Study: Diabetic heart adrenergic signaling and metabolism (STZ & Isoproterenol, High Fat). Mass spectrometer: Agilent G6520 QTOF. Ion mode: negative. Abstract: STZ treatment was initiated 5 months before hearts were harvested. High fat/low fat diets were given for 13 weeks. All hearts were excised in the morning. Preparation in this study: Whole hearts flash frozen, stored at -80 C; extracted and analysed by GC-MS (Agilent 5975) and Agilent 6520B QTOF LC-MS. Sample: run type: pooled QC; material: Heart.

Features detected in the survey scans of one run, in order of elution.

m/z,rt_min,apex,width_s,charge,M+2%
1100.620,2.43,2.9e3,7,-,-
952.542,2.43,2.9e3,6,1,-
224.060,2.43,2.9e3,9,-,-
498.327,2.43,2.7e3,5,-,-
267.188,2.43,2.3e3,7,-,-
478.297,2.43,1.9e3,5,-,-
419.246,2.43,1.8e3,9,-,-
966.557,2.43,1.8e3,6,1,-
594.345,2.43,1.6e3,5,-,-
503.285,2.43,1.4e3,6,-,-
579.534,2.43,1.4e3,9,-,-
774.532,2.43,1.3e3,7,-,-
678.331,2.43,1.3e3,9,-,-
817.609,2.43,1.3e3,11,-,-
299.247,2.43,1.2e3,6,-,-
994.588,2.43,1.2e3,6,-,-
642.328,2.43,1.2e3,8,-,-
818.571,2.43,1.1e3,15,-,-
502.270,2.43,1.1e3,10,-,-
168.041,2.43,9.5e2,4,-,-
488.264,2.43,8.8e2,8,-,-
749.513,2.43,8.3e2,14,-,-
928.543,2.45,3.9e3,7,1,-
930.557,2.45,3.9e3,7,1,-
1050.631,2.45,3.7e3,4,-,-
1051.620,2.45,3.7e3,8,1,-
479.286,2.45,3.2e3,7,-,-
520.322,2.45,2.8e3,7,1,-
423.236,2.45,2.2e3,10,-,-
954.555,2.45,2.1e3,7,1,-
942.559,2.45,2.1e3,7,1,-
271.218,2.45,2.0e3,7,-,-
393.230,2.45,1.9e3,7,-,-
944.575,2.45,1.6e3,8,-,-
526.294,2.45,1.6e3,8,-,-
407.209,2.45,1.2e3,7,-,-
981.566,2.45,1.2e3,5,-,-
193.065,2.45,1.1e3,7,-,-
430.970,2.45,1.1e3,4,-,-
202.101,2.45,1.1e3,13,-,-
620.332,2.45,1.1e3,10,-,-
762.502,2.45,1.1e3,12,-,-
968.571,2.45,1.1e3,5,-,-
892.578,2.45,1.0e3,27,-,-
982.581,2.45,9.9e2,7,-,-
761.507,2.45,9.2e2,10,-,-
1105.706,2.46,4.2e3,7,1,28
468.235,2.46,4.0e3,8,-,-
570.329,2.46,3.5e3,8,-,-
241.074,2.46,3.4e3,9,-,-
241.174,2.46,2.8e3,8,-,-
918.560,2.46,2.7e3,7,1,-
957.572,2.46,2.4e3,7,-,-
296.072,2.46,2.3e3,7,-,-
332.049,2.46,2.3e3,11,-,-
243.187,2.46,2.1e3,7,-,-
970.585,2.46,2.0e3,7,1,-
614.306,2.46,1.7e3,7,-,-
591.301,2.46,1.6e3,13,-,-
972.597,2.46,1.4e3,6,1,-
432.969,2.46,1.4e3,6,-,-
444.281,2.46,1.2e3,7,-,-
596.371,2.48,4.1e3,8,1,-
958.585,2.48,4.0e3,7,1,-
496.268,2.48,3.8e3,8,-,-
492.294,2.48,3.5e3,9,1,-
974.618,2.48,2.9e3,6,1,-
124.996,2.48,2.4e3,9,-,-
356.092,2.48,2.4e3,7,-,-
544.307,2.48,2.1e3,10,-,-
534.298,2.48,1.7e3,12,-,-
591.295,2.48,1.7e3,7,-,-
451.266,2.48,1.6e3,9,-,-
587.341,2.48,9.9e2,14,-,-
546.300,2.48,9.8e2,10,-,-
78.956,2.48,9.7e2,9,-,-
334.046,2.48,8.6e2,5,-,-
277.051,2.50,4.6e3,27,-,-
431.205,2.50,3.1e3,8,-,-
1026.607,2.50,2.0e3,3,1,63
581.941,2.50,1.2e3,21,-,-
634.366,2.51,3.7e3,8,1,-
493.200,2.51,1.5e3,9,-,-
495.211,2.53,3.0e3,7,-,-
215.156,2.53,2.2e3,7,-,-
467.181,2.53,1.8e3,5,-,-
521.225,2.53,1.6e3,5,-,-
794.925,2.53,9.2e2,16,-,-
112.042,2.55,2.7e3,5,-,-
580.944,2.55,9.9e2,6,-,-
636.207,2.55,9.4e2,6,-,-
187.126,2.58,2.3e3,10,-,-
263.035,2.58,1.9e3,9,-,-
154.941,2.58,1.9e3,36,-,-
132.995,2.58,1.0e3,12,-,-
612.358,2.58,8.7e2,5,-,-
271.087,2.58,8.4e2,7,-,-
227.059,2.58,8.4e2,19,-,-
176.040,2.58,8.2e2,7,-,-
850.473,2.60,2.1e3,21,-,-
116.958,2.60,1.2e3,22,-,-
519.098,2.60,1.1e3,29,-,-
136.886,2.63,1.1e3,19,-,-
191.066,2.63,1.0e3,22,-,-
636.194,2.63,9.9e2,61,-,-
538.282,2.65,1.2e3,13,-,-
481.222,2.65,1.2e3,13,-,-
258.912,2.65,1.1e3,14,-,-
868.535,2.65,9.0e2,25,1,-
874.504,2.65,8.9e2,16,-,-
848.474,2.68,3.9e3,20,-,-
505.176,2.68,1.0e3,16,-,-
817.598,2.68,9.6e2,9,-,-
812.492,2.68,9.5e2,38,-,-
112.046,2.70,2.9e3,20,-,-
322.984,2.70,1.2e3,10,-,-
263.033,2.70,8.8e2,6,-,-
324.033,2.70,8.6e2,14,-,-
245.064,2.71,1.3e3,7,-,-
851.479,2.71,1.0e3,25,1,-
642.537,2.73,9.1e2,32,-,-
282.030,2.75,2.1e3,28,-,-
514.279,2.75,1.4e3,13,-,-
159.097,2.75,1.3e3,12,-,-
265.033,2.75,1.3e3,25,-,-
165.069,2.75,9.4e2,21,-,-
380.962,2.75,9.0e2,14,-,-
401.092,2.75,8.8e2,21,-,-
304.053,2.76,2.0e3,32,-,-
791.767,2.76,1.2e3,8,-,-
248.964,2.76,1.2e3,63,-,-
303.052,2.76,1.0e3,10,-,-
640.525,2.76,9.1e2,36,-,-
818.574,2.76,8.7e2,8,-,-
172.951,2.78,2.4e3,28,-,-
849.476,2.78,2.2e3,21,-,-
301.011,2.78,1.6e3,15,-,-
255.080,2.78,1.0e3,13,-,-
603.292,2.78,8.5e2,12,-,-
495.105,2.80,9.5e2,13,-,-
465.322,2.80,9.1e2,8,-,-
289.053,2.81,1.2e3,12,-,-
401.086,2.81,9.8e2,8,-,-
200.049,2.83,1.9e3,24,-,-
322.982,2.83,1.1e3,7,-,-
326.099,2.85,4.1e3,29,-,-
146.022,2.85,9.2e2,29,-,-
582.352,2.86,2.9e3,10,-,-
599.213,2.86,2.5e3,66,-,-
640.179,2.86,2.2e3,13,1,85
656.154,2.86,8.8e2,15,-,-
598.193,2.88,3.7e3,14,-,-
586.235,2.88,1.3e3,16,-,-
271.088,2.88,1.3e3,30,-,-
601.210,2.88,1.0e3,18,-,-
329.237,2.90,2.9e3,13,1,-
578.237,2.90,2.5e3,12,1,-
285.089,2.90,1.9e3,25,-,-
604.201,2.90,1.4e3,11,-,-
253.081,2.90,1.1e3,8,-,-
407.143,2.90,1.1e3,27,-,-
266.080,2.91,3.1e3,28,-,-
1087.489,2.91,1.3e3,11,1,-
583.354,2.91,1.1e3,10,-,-
1129.473,2.91,1.1e3,10,1,71
600.206,2.93,2.6e3,19,-,-
193.063,2.93,2.4e3,46,-,-
211.072,2.93,2.3e3,70,-,-
606.264,2.93,2.3e3,11,1,-
214.041,2.93,2.2e3,17,-,-
968.467,2.93,1.5e3,8,1,-
335.215,2.93,1.4e3,9,-,-
223.079,2.93,9.7e2,11,-,-
607.262,2.93,8.9e2,9,-,-
560.227,2.94,2.8e3,20,1,-
110.020,2.94,2.6e3,27,-,-
1047.523,2.94,2.2e3,8,1,-
479.167,2.94,1.8e3,12,-,-
253.084,2.94,1.3e3,37,-,-
946.481,2.94,8.9e2,7,-,-
522.246,2.96,3.9e3,16,1,-
558.222,2.96,3.7e3,13,-,-
351.210,2.96,3.4e3,8,1,-
987.558,2.96,1.8e3,10,1,49
653.285,2.96,9.8e2,9,-,-
576.203,2.96,8.2e2,17,-,-
395.238,2.98,3.0e3,7,1,-
300.188,2.98,1.7e3,11,-,-
839.470,2.98,1.3e3,13,-,-
985.544,2.98,1.2e3,11,-,-
817.614,2.98,1.1e3,21,-,-
152.029,2.98,9.0e2,23,-,-
1009.534,2.98,8.3e2,7,1,-
1001.535,2.99,3.5e3,10,1,-
961.547,2.99,2.0e3,4,1,-
439.262,2.99,1.8e3,11,-,-
1023.516,2.99,1.4e3,8,1,-
983.530,2.99,9.7e2,6,-,-
1003.550,3.01,4.5e3,9,1,-
1005.565,3.01,3.9e3,11,1,28
